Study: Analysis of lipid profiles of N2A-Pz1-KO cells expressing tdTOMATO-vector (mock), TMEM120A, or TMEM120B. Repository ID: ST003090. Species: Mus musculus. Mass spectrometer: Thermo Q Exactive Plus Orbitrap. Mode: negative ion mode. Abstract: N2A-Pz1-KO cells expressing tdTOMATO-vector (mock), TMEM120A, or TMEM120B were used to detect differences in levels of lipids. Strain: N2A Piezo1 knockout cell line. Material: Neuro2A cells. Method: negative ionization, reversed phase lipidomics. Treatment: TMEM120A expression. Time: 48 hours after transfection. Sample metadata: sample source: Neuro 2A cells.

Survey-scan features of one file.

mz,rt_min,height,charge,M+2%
806.5567,13.09,1.5e5,1,-
687.5461,13.09,1.4e5,1,-
760.4957,13.09,1.2e5,-,-
665.4222,13.09,1.0e5,-,-
804.5748,13.09,5.0e4,-,-
215.0923,13.09,4.9e4,-,-
549.5244,13.10,1.5e5,-,-
891.5804,13.10,1.4e5,-,-
411.3477,13.10,1.2e5,1,-
868.5858,13.10,1.0e5,-,-
401.3441,13.10,7.5e4,-,-
709.4498,13.10,6.9e4,-,-
635.4527,13.10,4.9e4,-,-
874.5831,13.11,5.6e4,-,-
691.4915,13.11,5.3e4,-,-
475.0301,13.11,5.1e4,-,-
868.6310,13.11,5.0e4,-,-
664.4189,13.12,2.2e5,-,-
690.5088,13.12,9.9e4,1,-
840.5683,13.12,8.9e4,-,-
409.3684,13.12,7.7e4,-,-
908.5646,13.12,7.5e4,-,-
401.3242,13.12,7.3e4,-,-
453.3947,13.12,6.9e4,-,-
920.5641,13.12,6.6e4,-,-
1016.8292,13.12,5.3e4,-,-
867.5826,13.13,3.3e5,-,-
768.5231,13.13,1.2e5,-,-
297.2433,13.13,1.1e5,-,-
988.7981,13.13,8.7e4,1,-
580.5387,13.13,6.2e4,-,-
826.5614,13.14,3.9e5,1,16
700.5018,13.14,3.6e5,-,-
740.5011,13.14,3.1e5,1,42
550.5277,13.14,7.2e4,-,-
263.0344,13.14,5.2e4,-,-
747.4996,13.14,5.1e4,-,-
928.5521,13.15,1.5e5,1,-
687.5350,13.15,1.5e5,-,-
878.6592,13.15,1.4e5,-,-
